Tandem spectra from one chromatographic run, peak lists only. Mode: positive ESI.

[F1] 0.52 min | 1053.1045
{"productMz": [132.103, 205.095, 250.054, 468.330, 519.197, 530.128, 531.434, 598.597, 785.005, 922.007, 922.115, 923.017, 924.027, 925.032], "h": [11, 6, 9, 6, 4, 7, 7, 7, 6, 100, 15, 28, 9, 11]}

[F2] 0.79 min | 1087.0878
{"productMz": [166.086, 267.077, 922.011, 923.001, 923.041, 944.002], "h": [22, 7, 100, 18, 16, 5]}

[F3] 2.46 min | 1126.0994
{"productMz": [115.879, 146.065, 147.065, 178.169, 187.850, 188.070, 189.076, 205.098, 206.100, 227.075, 227.103, 243.149, 437.203, 477.947, 500.275, 526.273, 546.246, 550.142, 561.196, 561.281, 581.298, 626.293, 634.143, 654.350, 681.688, 685.284, 708.579, 712.575, 736.357, 795.724, 868.569, 922.009, 923.008, 927.369, 1079.230, 1093.034], "h": [10, 10, 19, 9, 9, 56, 14, 100, 31, 9, 8, 10, 10, 9, 8, 8, 10, 8, 8, 7, 9, 10, 10, 9, 7, 11, 9, 12, 9, 11, 8, 56, 14, 8, 9, 8]}

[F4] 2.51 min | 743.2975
{"productMz": [86.093, 91.965, 108.047, 126.056, 136.145, 138.056, 166.147, 168.066, 188.069, 205.099, 210.079, 228.091, 258.096, 259.097, 286.174, 288.013, 288.115, 298.096, 307.094, 318.117, 319.125, 320.122, 338.182, 409.250, 447.135, 495.312, 517.237, 521.184, 522.249, 542.244, 544.250, 555.133, 568.325, 575.656, 604.321, 739.333], "h": [7, 8, 7, 23, 9, 7, 8, 26, 9, 8, 15, 17, 15, 7, 7, 7, 8, 8, 7, 100, 24, 8, 8, 7, 8, 7, 8, 8, 8, 6, 7, 8, 8, 7, 7, 8]}

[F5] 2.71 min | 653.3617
{"productMz": [129.101, 138.093, 147.079, 157.075, 169.132, 170.134, 171.137, 197.126, 230.142, 240.142, 244.130, 245.114, 271.104, 272.172, 285.137, 285.163, 286.178, 290.184, 310.214, 311.211, 331.150, 332.132, 342.182, 344.200, 346.188, 381.700, 429.176, 454.258, 464.235, 481.753, 537.324, 543.175, 556.254, 564.313, 651.341, 653.365], "h": [56, 13, 13, 16, 35, 13, 13, 28, 13, 14, 100, 14, 15, 13, 13, 19, 36, 14, 17, 16, 13, 17, 15, 13, 14, 13, 22, 15, 15, 13, 22, 14, 13, 23, 15, 50]}

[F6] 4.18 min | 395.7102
{"productMz": [86.096, 92.907, 110.072, 116.073, 120.082, 129.102, 130.063, 136.076, 155.082, 174.096, 196.137, 206.888, 217.134, 229.156, 233.128, 234.131, 239.973, 245.128, 246.132, 251.145, 261.125, 275.211, 279.150, 285.193, 286.178, 290.152, 296.171, 302.145, 318.169, 332.268, 334.180, 350.220, 352.193, 376.195, 386.687, 387.196], "h": [28, 21, 32, 39, 43, 20, 37, 83, 35, 19, 23, 24, 39, 47, 50, 51, 20, 100, 20, 24, 21, 19, 27, 22, 31, 43, 20, 38, 26, 21, 21, 32, 21, 21, 21, 22]}

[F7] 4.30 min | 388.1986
{"productMz": [120.079, 171.150, 177.104, 203.097, 227.043, 235.113, 245.117, 259.013, 284.100, 288.135, 297.137, 303.108, 305.155, 311.138, 320.146, 321.154, 345.676, 346.674, 347.182, 360.166, 361.161, 362.163, 368.178, 368.670, 369.174, 370.665, 376.089, 376.164, 385.176, 386.180], "h": [18, 66, 26, 18, 15, 16, 19, 16, 20, 20, 49, 16, 20, 31, 30, 16, 24, 33, 15, 32, 25, 31, 23, 100, 52, 16, 23, 20, 49, 17]}

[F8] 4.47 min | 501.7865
{"productMz": [110.071, 120.082, 137.081, 173.129, 183.151, 185.164, 213.162, 214.156, 215.135, 217.134, 225.145, 229.156, 230.157, 244.021, 245.127, 246.132, 254.174, 258.215, 263.138, 268.162, 283.149, 302.738, 303.153, 310.209, 337.208, 353.116, 354.141, 376.219, 383.229, 383.287, 393.228, 421.143, 430.693, 450.247, 461.340, 473.283], "h": [12, 24, 14, 13, 16, 39, 34, 13, 14, 14, 12, 100, 11, 12, 23, 19, 12, 13, 19, 15, 12, 12, 13, 17, 17, 12, 13, 12, 57, 14, 17, 12, 12, 13, 14, 18]}

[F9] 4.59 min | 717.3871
{"productMz": [86.095, 132.109, 186.093, 212.107, 217.134, 228.140, 229.152, 233.137, 244.119, 245.114, 246.117, 297.688, 310.136, 326.206, 337.185, 341.179, 344.183, 360.190, 361.204, 362.165, 381.213, 397.674, 409.208, 410.207, 410.244, 476.297, 480.272, 508.281, 522.753, 544.254, 546.241, 556.642, 583.317, 584.326, 607.342, 701.246], "h": [18, 13, 16, 14, 16, 20, 16, 13, 13, 100, 15, 12, 21, 16, 15, 15, 36, 15, 13, 13, 23, 13, 23, 16, 12, 14, 13, 60, 14, 13, 13, 15, 36, 18, 25, 13]}

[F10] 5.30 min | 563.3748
{"productMz": [112.152, 131.004, 151.001, 161.981, 226.118, 232.161, 240.913, 246.918, 255.116, 257.040, 262.944, 263.099, 265.060, 275.010, 277.041, 284.928, 289.094, 309.254, 334.951, 336.102, 338.248, 342.966, 378.066, 392.865, 397.857, 416.687, 419.138, 427.114, 436.896, 490.017, 510.271, 531.265, 537.275, 547.739, 557.182, 563.373], "h": [13, 14, 13, 11, 12, 14, 11, 11, 14, 13, 12, 15, 15, 12, 15, 14, 15, 16, 12, 14, 14, 13, 12, 11, 12, 13, 15, 13, 16, 12, 15, 13, 12, 15, 14, 100]}

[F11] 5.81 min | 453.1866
{"productMz": [84.081, 84.986, 101.059, 108.088, 113.967, 124.085, 131.003, 149.031, 155.091, 166.973, 168.138, 192.077, 201.093, 202.104, 223.053, 225.079, 227.936, 229.033, 231.988, 240.297, 240.956, 244.105, 259.990, 261.226, 279.123, 306.899, 314.986, 325.993, 335.027, 385.855, 386.985, 388.958, 406.865, 425.383, 438.230, 453.189], "h": [14, 13, 11, 14, 14, 18, 19, 12, 12, 11, 14, 13, 13, 17, 13, 13, 12, 12, 16, 15, 15, 13, 17, 12, 27, 13, 16, 15, 12, 12, 16, 13, 12, 12, 15, 100]}

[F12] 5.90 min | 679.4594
{"productMz": [112.987, 130.999, 135.027, 140.074, 189.091, 207.117, 221.106, 233.061, 235.098, 236.066, 301.835, 337.031, 339.162, 365.216, 373.084, 410.038, 425.067, 426.885, 436.791, 450.212, 453.246, 461.886, 469.992, 470.790, 473.091, 487.174, 493.958, 497.131, 500.906, 524.973, 548.864, 548.990, 569.021, 605.856, 643.593, 679.458], "h": [7, 7, 7, 7, 6, 9, 6, 8, 6, 6, 6, 8, 6, 7, 6, 8, 5, 5, 6, 6, 5, 5, 5, 5, 6, 5, 8, 6, 6, 6, 5, 5, 7, 6, 6, 100]}

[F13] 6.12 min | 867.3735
{"productMz": [453.167, 454.172, 455.170], "h": [100, 26, 10]}

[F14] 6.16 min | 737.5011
{"productMz": [111.057, 117.089, 130.088, 148.120, 166.978, 169.021, 176.047, 184.133, 219.145, 225.028, 226.115, 253.154, 292.086, 321.197, 337.225, 341.109, 350.264, 363.111, 364.913, 376.184, 398.143, 411.300, 413.435, 437.194, 438.247, 439.204, 471.519, 510.087, 531.663, 544.969, 551.490, 566.947, 619.639, 621.100, 714.906, 737.498], "h": [12, 10, 11, 11, 10, 10, 9, 11, 11, 9, 11, 9, 10, 9, 9, 11, 11, 13, 10, 9, 11, 11, 9, 29, 12, 9, 10, 9, 10, 9, 15, 10, 12, 10, 9, 100]}

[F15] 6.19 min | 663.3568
{"productMz": [123.123, 129.101, 131.002, 135.082, 144.076, 151.008, 171.142, 195.103, 209.120, 216.154, 223.074, 253.072, 271.055, 305.143, 337.664, 347.088, 352.990, 365.141, 378.035, 392.385, 405.976, 421.127, 437.195, 445.027, 449.783, 471.986, 501.303, 506.810, 511.125, 516.546, 538.926, 541.028, 580.446, 598.666, 600.993, 663.354], "h": [6, 8, 8, 6, 6, 8, 6, 7, 7, 7, 7, 7, 9, 7, 9, 16, 7, 6, 7, 9, 6, 9, 13, 9, 9, 8, 7, 10, 7, 8, 7, 9, 7, 7, 8, 100]}

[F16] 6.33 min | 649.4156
{"productMz": [106.048, 115.044, 125.005, 137.972, 158.023, 159.097, 169.026, 177.017, 217.090, 226.989, 264.944, 299.254, 323.117, 365.095, 400.849, 411.191, 413.185, 419.964, 423.189, 425.097, 437.191, 438.189, 448.818, 473.650, 473.953, 490.145, 521.972, 523.140, 535.038, 536.902, 539.290, 540.440, 545.893, 557.989, 631.503, 649.411], "h": [12, 17, 16, 12, 9, 11, 9, 12, 13, 17, 14, 11, 12, 10, 10, 9, 10, 10, 11, 8, 9, 11, 9, 15, 12, 11, 8, 9, 8, 14, 12, 12, 13, 15, 10, 100]}

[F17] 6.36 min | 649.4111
{"productMz": [223.142, 229.063, 230.113, 271.016, 289.084, 311.117, 321.237, 323.210, 330.994, 346.954, 347.132, 367.237, 370.884, 382.975, 405.091, 405.988, 417.906, 419.134, 429.210, 434.924, 437.212, 437.894, 440.134, 470.963, 488.285, 496.915, 499.000, 524.223, 536.879, 586.140, 590.933, 603.411, 608.409, 633.488, 647.327, 649.414], "h": [9, 7, 13, 9, 8, 10, 8, 8, 10, 8, 10, 8, 7, 11, 8, 10, 13, 10, 8, 10, 10, 11, 8, 7, 7, 10, 11, 10, 9, 11, 7, 7, 11, 10, 17, 100]}

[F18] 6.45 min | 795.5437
{"productMz": [131.001, 149.014, 151.008, 156.963, 159.080, 196.054, 198.035, 199.041, 202.118, 234.179, 279.213, 287.178, 295.156, 376.252, 412.862, 416.489, 483.273, 493.244, 531.215, 561.861, 567.009, 567.738, 570.270, 573.055, 590.441, 594.718, 611.060, 616.956, 646.169, 668.107, 693.961, 704.058, 734.930, 749.411, 772.618, 795.542], "h": [8, 9, 10, 9, 13, 8, 12, 8, 11, 9, 8, 7, 9, 7, 10, 8, 9, 11, 10, 7, 10, 8, 8, 10, 7, 9, 9, 9, 8, 11, 7, 7, 8, 8, 8, 100]}

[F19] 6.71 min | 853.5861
{"productMz": [117.091, 132.102, 138.163, 151.005, 154.997, 158.123, 175.128, 265.219, 267.116, 327.934, 344.935, 372.425, 443.234, 451.006, 479.039, 550.805, 561.036, 574.703, 615.421, 616.822, 646.129, 670.215, 671.064, 674.034, 678.390, 697.275, 702.792, 753.061, 756.534, 766.342, 795.248, 808.002, 809.008, 815.007, 850.630, 853.587], "h": [12, 12, 6, 12, 13, 7, 11, 9, 7, 8, 11, 9, 5, 8, 10, 9, 9, 9, 7, 9, 7, 11, 7, 12, 9, 9, 7, 6, 10, 8, 7, 7, 11, 7, 7, 100]}

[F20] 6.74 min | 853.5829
{"productMz": [102.071, 117.111, 130.997, 151.008, 170.080, 175.131, 176.148, 177.133, 223.047, 223.109, 239.235, 275.083, 292.220, 309.020, 325.290, 328.063, 333.193, 399.020, 422.888, 481.182, 574.103, 585.105, 701.038, 721.038, 726.654, 745.047, 773.065, 777.039, 791.083, 810.026, 811.141, 821.005, 828.616, 843.982, 851.646, 853.587], "h": [14, 15, 15, 10, 8, 9, 15, 10, 9, 15, 12, 8, 9, 9, 8, 16, 11, 8, 8, 13, 9, 11, 11, 10, 13, 9, 14, 11, 11, 9, 9, 9, 9, 15, 8, 100]}

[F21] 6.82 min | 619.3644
{"productMz": [87.042, 87.055, 120.081, 131.003, 151.014, 152.016, 162.052, 166.975, 168.004, 176.032, 198.872, 231.111, 245.938, 246.964, 261.168, 289.943, 312.201, 316.144, 321.023, 347.253, 349.030, 362.793, 396.008, 415.977, 416.140, 421.289, 428.995, 511.497, 528.926, 540.008, 551.196, 563.034, 563.360, 597.815, 604.736, 619.366], "h": [13, 14, 19, 10, 13, 11, 11, 11, 10, 14, 12, 11, 13, 11, 13, 10, 16, 11, 11, 14, 11, 11, 11, 12, 10, 12, 11, 10, 13, 12, 11, 11, 13, 13, 10, 100]}

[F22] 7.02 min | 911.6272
{"productMz": [117.091, 118.096, 175.134, 197.993, 220.985, 406.813, 437.191, 484.257, 485.045, 507.903, 519.265, 523.018, 550.903, 583.172, 583.712, 585.224, 597.218, 599.245, 607.801, 630.749, 685.166, 721.284, 748.992, 749.041, 766.849, 767.009, 773.784, 781.679, 807.946, 819.338, 821.120, 832.575, 892.953, 909.130, 909.498, 911.628], "h": [38, 9, 9, 16, 12, 10, 9, 13, 10, 9, 14, 13, 8, 11, 9, 9, 9, 8, 12, 8, 9, 8, 12, 11, 10, 11, 10, 9, 12, 11, 10, 10, 13, 11, 11, 100]}

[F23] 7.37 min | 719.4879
{"productMz": [107.966, 151.008, 157.118, 183.160, 184.082, 199.170, 216.166, 231.111, 235.026, 272.022, 291.228, 357.121, 389.115, 414.750, 478.974, 492.869, 493.262, 512.956, 520.679, 538.381, 549.471, 554.987, 557.060, 575.503, 576.224, 576.415, 576.518, 577.518, 578.528, 578.593, 579.528, 599.688, 601.286, 603.408, 624.141, 719.488], "h": [13, 24, 15, 14, 19, 14, 15, 15, 17, 20, 11, 14, 16, 11, 12, 13, 14, 12, 13, 13, 13, 24, 15, 24, 12, 12, 21, 36, 45, 13, 22, 11, 15, 16, 13, 100]}

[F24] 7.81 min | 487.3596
{"productMz": [115.960, 139.072, 148.976, 151.009, 175.141, 220.041, 234.091, 243.283, 244.056, 247.030, 261.037, 281.174, 300.856, 313.840, 317.190, 320.048, 335.206, 355.215, 373.242, 404.419, 414.269, 416.177, 422.106, 426.044, 487.360], "h": [7, 9, 14, 9, 10, 11, 8, 15, 9, 7, 11, 9, 11, 6, 14, 9, 8, 7, 11, 7, 11, 9, 13, 7, 100]}

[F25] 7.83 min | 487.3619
{"productMz": [117.139, 160.049, 175.039, 182.900, 191.030, 199.131, 217.082, 218.816, 222.976, 230.954, 231.099, 238.093, 276.073, 277.223, 280.041, 292.230, 294.190, 299.200, 303.188, 314.838, 316.700, 316.954, 317.223, 319.213, 345.061, 345.275, 358.949, 362.003, 364.181, 367.089, 391.181, 484.240, 485.286, 485.338, 487.362], "h": [9, 11, 6, 9, 7, 12, 6, 10, 8, 12, 8, 7, 13, 9, 11, 8, 11, 10, 14, 11, 9, 9, 4, 9, 8, 10, 9, 6, 6, 8, 12, 6, 9, 9, 100]}

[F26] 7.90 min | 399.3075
{"productMz": [102.091, 123.044, 130.999, 181.041, 185.049, 211.035, 243.234, 267.968, 270.058, 281.183, 295.204, 299.251, 300.880, 307.084, 317.192, 355.203, 357.198, 379.324, 384.448, 392.661, 399.310], "h": [12, 8, 9, 9, 6, 6, 9, 8, 5, 8, 7, 9, 9, 7, 10, 5, 8, 7, 4, 10, 100]}

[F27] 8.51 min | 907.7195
{"productMz": [87.040, 184.989, 206.885, 235.157, 244.086, 270.970, 277.885, 311.302, 313.270, 326.290, 336.244, 349.011, 357.925, 376.903, 402.155, 435.309, 435.894, 453.538, 465.358, 465.448, 466.359, 467.364, 505.249, 511.749, 519.246, 530.985, 549.489, 585.212, 618.704, 646.224, 757.245, 781.022, 789.551, 795.376, 796.992, 904.597], "h": [9, 7, 9, 8, 10, 10, 8, 8, 10, 9, 7, 8, 8, 7, 9, 9, 10, 9, 100, 11, 56, 20, 8, 8, 7, 9, 8, 9, 8, 8, 8, 9, 9, 7, 7, 7]}

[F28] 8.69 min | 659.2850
{"productMz": [90.067, 158.909, 162.052, 183.096, 217.104, 269.046, 273.160, 298.817, 340.302, 376.317, 439.212, 449.137, 457.939, 473.386, 483.049, 487.086, 489.357, 495.271, 496.259, 549.321, 549.470, 551.332, 552.368, 569.415, 580.330, 581.245, 582.232, 585.556, 586.514, 587.309, 599.823, 607.374, 611.167, 654.223, 657.389, 659.285], "h": [10, 12, 8, 9, 7, 10, 7, 9, 8, 8, 13, 7, 6, 6, 6, 6, 11, 16, 8, 10, 8, 7, 13, 6, 9, 8, 7, 6, 6, 11, 8, 8, 7, 6, 7, 100]}

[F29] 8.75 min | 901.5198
{"productMz": [194.027, 200.116, 206.014, 219.248, 229.054, 254.088, 291.934, 311.255, 325.276, 325.326, 326.281, 327.017, 339.295, 340.302, 379.959, 395.186, 454.250, 461.282, 530.372, 552.986, 562.535, 567.212, 575.505, 587.233, 588.256, 611.070, 623.084, 663.447, 669.518, 727.484, 732.657, 744.293, 765.000, 765.495, 855.142, 866.536], "h": [13, 13, 18, 18, 12, 12, 10, 13, 100, 13, 29, 10, 10, 9, 9, 11, 9, 14, 12, 12, 11, 10, 9, 9, 21, 9, 11, 12, 13, 9, 10, 13, 13, 10, 9, 15]}

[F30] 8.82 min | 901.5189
{"productMz": [151.082, 157.122, 241.169, 287.953, 290.048, 311.257, 325.274, 326.273, 330.278, 339.288, 348.147, 444.524, 461.268, 562.482, 564.526, 575.141, 575.484, 579.971, 588.234, 599.493, 599.726, 603.525, 618.526, 633.297, 642.530, 669.520, 687.440, 734.479, 736.498, 760.454, 760.514, 772.413, 783.523, 858.900, 883.077, 892.964], "h": [13, 36, 13, 12, 17, 12, 100, 44, 12, 25, 11, 11, 10, 11, 10, 10, 13, 12, 18, 11, 12, 13, 13, 14, 11, 11, 15, 10, 12, 11, 13, 10, 11, 12, 11, 10]}

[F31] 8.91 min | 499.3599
{"productMz": [139.111, 164.924, 171.991, 184.886, 218.078, 242.855, 245.159, 247.058, 247.921, 249.957, 260.866, 261.232, 270.241, 314.030, 318.658, 324.978, 343.279, 365.041, 393.772, 401.860, 429.366, 430.937, 457.284, 484.396, 495.117, 496.228, 499.361], "h": [12, 9, 8, 20, 10, 8, 5, 11, 5, 7, 11, 9, 9, 7, 10, 7, 9, 8, 6, 13, 10, 9, 9, 9, 6, 10, 100]}

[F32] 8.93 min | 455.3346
{"productMz": [120.089, 184.894, 190.129, 214.083, 228.122, 284.814, 314.270, 367.179, 370.157, 371.251, 397.425, 416.237, 455.340], "h": [17, 10, 9, 9, 10, 6, 14, 11, 6, 6, 8, 8, 100]}

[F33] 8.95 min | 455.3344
{"productMz": [124.113, 169.127, 182.086, 185.016, 233.170, 270.260, 283.266, 291.115, 295.189, 311.022, 313.273, 364.127, 411.182, 413.221, 453.394, 455.332], "h": [8, 12, 11, 6, 10, 5, 8, 10, 10, 7, 8, 6, 6, 7, 6, 100]}

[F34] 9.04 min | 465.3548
{"productMz": [144.105, 169.047, 184.006, 198.965, 213.964, 233.082, 258.004, 278.230, 307.205, 318.839, 325.275, 353.231, 354.227, 380.803, 435.314, 439.150, 443.205, 443.481, 462.430, 463.259, 463.794, 465.353], "h": [5, 6, 6, 8, 4, 5, 6, 5, 5, 5, 4, 11, 5, 6, 5, 5, 7, 5, 4, 4, 4, 100]}

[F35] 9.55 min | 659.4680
{"productMz": [103.124, 107.086, 173.155, 232.054, 248.118, 274.947, 305.153, 333.250, 346.783, 353.333, 375.191, 381.187, 401.215, 419.272, 437.377, 439.205, 439.250, 440.214, 449.833, 467.479, 495.265, 495.328, 496.257, 521.518, 533.287, 551.275, 551.330, 563.510, 607.389, 607.457, 608.381, 640.521, 656.432, 657.155, 657.308, 659.468], "h": [13, 9, 9, 12, 10, 12, 13, 10, 9, 9, 12, 10, 12, 10, 11, 16, 13, 10, 9, 12, 74, 10, 15, 11, 10, 10, 47, 16, 56, 10, 9, 13, 13, 11, 10, 100]}

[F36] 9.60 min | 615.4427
{"productMz": [83.085, 87.044, 107.964, 162.913, 237.219, 242.849, 243.121, 277.229, 293.266, 303.984, 311.292, 336.915, 337.287, 338.295, 343.139, 350.241, 354.675, 370.321, 379.261, 385.777, 408.273, 415.244, 419.308, 447.345, 480.828, 570.383, 573.340, 611.882, 612.396, 612.539, 612.908, 613.120, 613.321, 613.405, 613.523, 615.441], "h": [11, 13, 10, 14, 11, 10, 13, 8, 7, 13, 9, 7, 7, 10, 14, 11, 10, 10, 9, 11, 9, 8, 10, 11, 9, 7, 8, 11, 8, 7, 8, 9, 9, 8, 10, 100]}

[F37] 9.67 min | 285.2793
{"productMz": [101.141, 130.063, 130.853, 146.056, 146.083, 147.072, 148.985, 158.056, 162.057, 173.080, 174.051, 175.063, 175.102, 186.056, 187.058, 188.070, 189.078, 190.872, 196.082, 197.135, 198.091, 199.060, 200.067, 201.082, 201.773, 202.084, 214.081, 216.069, 217.902, 223.112, 230.872], "h": [11, 12, 5, 27, 7, 14, 11, 9, 11, 10, 9, 43, 11, 100, 14, 17, 14, 11, 7, 5, 12, 6, 11, 14, 7, 11, 8, 6, 12, 11, 13]}

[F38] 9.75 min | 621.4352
{"productMz": [115.087, 132.107, 137.069, 157.096, 157.126, 177.117, 231.083, 237.223, 239.238, 242.842, 246.200, 254.246, 273.200, 281.299, 284.814, 293.134, 298.852, 308.298, 311.180, 351.301, 352.283, 352.311, 369.211, 369.309, 371.323, 383.329, 387.324, 387.360, 451.358, 521.450, 591.440, 607.544, 607.643, 618.526, 619.363, 619.465], "h": [61, 15, 14, 13, 13, 13, 13, 27, 13, 16, 16, 17, 14, 14, 20, 13, 15, 14, 13, 100, 22, 13, 17, 95, 42, 14, 26, 15, 14, 14, 13, 28, 14, 26, 65, 23]}

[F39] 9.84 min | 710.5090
{"productMz": [87.045, 134.994, 164.010, 182.037, 203.128, 208.903, 214.134, 243.153, 245.100, 291.221, 313.280, 387.207, 395.865, 417.771, 429.275, 551.325, 552.292, 552.342, 565.508, 566.440, 566.507, 571.461, 576.114, 603.222, 607.388, 607.440, 608.392, 609.487, 663.008, 663.451, 664.450, 666.478, 706.918, 708.172, 708.505, 710.519], "h": [14, 7, 11, 11, 10, 9, 8, 8, 9, 10, 8, 9, 9, 10, 8, 23, 8, 9, 21, 8, 8, 12, 9, 8, 39, 17, 13, 8, 8, 100, 85, 15, 8, 8, 54, 15]}

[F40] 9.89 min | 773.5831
{"productMz": [87.044, 110.058, 113.065, 117.090, 131.031, 134.021, 157.105, 175.132, 184.076, 185.075, 203.128, 207.094, 219.170, 220.055, 242.951, 259.958, 291.219, 313.192, 385.223, 409.330, 445.845, 467.006, 477.460, 505.383, 549.591, 576.915, 587.656, 620.411, 630.638, 631.552, 634.323, 668.604, 711.381, 766.402, 771.341, 773.584], "h": [11, 10, 11, 29, 13, 9, 15, 13, 11, 10, 9, 9, 17, 9, 10, 10, 12, 9, 12, 10, 9, 14, 11, 9, 9, 9, 10, 10, 10, 13, 9, 11, 10, 11, 11, 100]}

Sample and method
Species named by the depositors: Homo sapiens
Instrument: maXis
Preparation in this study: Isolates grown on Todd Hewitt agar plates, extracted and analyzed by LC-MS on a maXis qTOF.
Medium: Todd Hewitt agar
Material: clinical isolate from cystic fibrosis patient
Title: CF Strains Todd Hewitt Agar
Keywords: Cystic fibrosis, bacterial isolates
